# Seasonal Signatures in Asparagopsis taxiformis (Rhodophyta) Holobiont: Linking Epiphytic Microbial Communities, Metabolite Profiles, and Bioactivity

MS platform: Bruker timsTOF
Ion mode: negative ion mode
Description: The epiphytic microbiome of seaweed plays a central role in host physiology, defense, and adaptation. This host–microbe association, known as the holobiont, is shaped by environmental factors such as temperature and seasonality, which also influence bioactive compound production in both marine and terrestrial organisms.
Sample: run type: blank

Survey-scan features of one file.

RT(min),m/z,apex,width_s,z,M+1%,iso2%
11.67,418.8117,1.4e3,5,-,-,-
11.67,303.0366,1.4e3,5,-,-,-
11.69,436.8205,1.6e3,7,-,-,-
11.73,165.0195,1.5e3,9,-,-,-
11.75,156.9553,1.4e3,8,-,-,-
11.76,356.8486,1.5e3,16,-,-,-
11.80,304.8577,1.6e3,8,-,-,-
11.85,330.2926,1.4e3,7,-,-,-
11.87,344.8502,1.4e3,6,-,-,-
11.90,221.0675,1.4e3,7,-,-,-
11.92,145.9707,1.3e3,13,-,-,-
12.01,238.8703,1.5e3,15,-,-,-
12.05,234.8726,1.2e3,12,-,-,-
12.08,679.7721,1.5e3,22,-,-,-
12.10,556.7979,1.6e3,19,-,-,-
12.10,160.8930,1.5e3,16,-,-,-
12.13,534.8172,1.4e3,25,-,-,-
12.15,470.8408,1.6e3,46,-,-,-
12.15,734.7361,1.5e3,26,-,-,-
12.17,626.7912,1.6e3,17,-,-,-
12.17,425.8490,1.6e3,23,-,-,-
12.17,662.7699,1.3e3,14,-,-,-
12.17,779.7328,1.3e3,7,-,-,-
12.17,303.9097,1.3e3,10,-,-,-
12.17,414.8637,1.1e3,7,-,-,-
12.19,746.7445,1.6e3,16,-,-,-
12.19,758.7536,1.6e3,24,-,-,-
12.19,791.7405,1.3e3,7,-,-,-
12.19,450.8323,1.1e3,5,-,-,-
12.21,693.7642,1.6e3,17,-,-,-
12.21,694.7607,1.3e3,12,-,-,-
12.21,629.7915,1.1e3,12,-,-,-
12.22,428.8573,1.5e3,10,-,-,-
12.22,401.3706,1.3e3,16,-,-,-
12.24,331.8949,1.4e3,20,-,-,-
12.24,567.8024,1.3e3,12,-,-,-
12.24,641.7792,1.3e3,20,-,-,-
12.26,351.8912,1.6e3,22,-,-,-
12.29,160.9499,1.6e3,20,-,-,-
12.33,596.7852,1.2e3,27,-,-,-
12.38,555.8104,1.4e3,6,-,-,-
12.39,396.8621,1.5e3,16,-,-,-
12.41,564.7922,1.5e3,42,-,-,-
12.41,718.3157,1.3e3,16,-,-,-
12.43,402.8700,1.5e3,34,-,-,-
12.45,328.8888,1.4e3,9,-,-,-
12.45,670.7565,1.3e3,23,-,-,-
12.46,534.8168,1.2e3,14,-,-,-
12.57,286.8914,1.3e3,7,-,-,-
12.58,556.7985,1.5e3,28,-,-,-
12.67,304.9013,1.2e3,11,-,-,-
12.96,166.9577,1.2e3,6,-,-,-
13.06,134.9733,1.4e3,9,-,-,-
13.08,172.9582,1.5e3,27,-,-,-
13.13,450.8338,1.1e3,13,-,-,-
13.20,201.0255,1.1e3,12,-,-,-
13.40,134.9733,1.3e3,7,-,-,-
13.40,381.8697,1.3e3,19,-,-,-
13.44,246.9305,1.3e3,12,-,-,-
13.44,436.8405,1.1e3,7,-,-,-
13.47,361.8685,1.6e3,6,-,-,-
13.51,450.8384,1.4e3,21,-,-,-
13.54,142.9963,1.3e3,10,-,-,-
13.58,401.8702,1.4e3,6,-,-,-
13.58,436.8402,1.3e3,8,-,-,-
13.59,262.9077,1.5e3,29,-,-,-
13.63,458.8287,1.3e3,15,-,-,-
13.67,390.8329,1.3e3,8,-,-,-
13.71,578.9528,1.6e3,8,-,-,-
13.71,447.0092,1.5e3,8,-,-,-
13.75,161.1006,1.5e3,11,-,-,-
13.83,262.9085,1.4e3,6,-,-,-
13.84,184.9683,1.6e3,35,-,-,-
13.86,390.8326,1.6e3,10,-,-,-
13.86,458.8283,1.5e3,6,-,-,-
13.91,522.8071,1.6e3,10,-,-,-
14.00,458.8267,1.4e3,8,-,-,-
14.24,116.9621,1.5e3,28,-,-,-
14.26,429.2136,1.6e3,46,-,-,-
14.29,535.2123,1.2e3,7,-,-,-
14.31,172.8431,1.2e3,6,-,-,-
14.38,343.2679,1.7e3,25,-,-,-
14.38,383.1752,1.4e3,8,-,-,-
14.40,100.9336,1.5e3,24,-,-,-
14.43,174.8877,1.6e3,8,-,-,-
14.43,240.0792,1.4e3,35,-,-,-
14.43,367.1643,1.4e3,22,-,-,-
14.47,719.3177,1.2e3,23,-,-,-
14.48,213.1862,1.5e3,4,-,-,-
14.50,617.4829,1.6e3,19,-,-,-
14.52,495.3670,1.3e3,9,-,-,-
14.64,136.8919,1.6e3,40,-,-,-
14.68,156.9211,1.5e3,8,-,-,-
14.68,299.0444,1.2e3,10,-,-,-
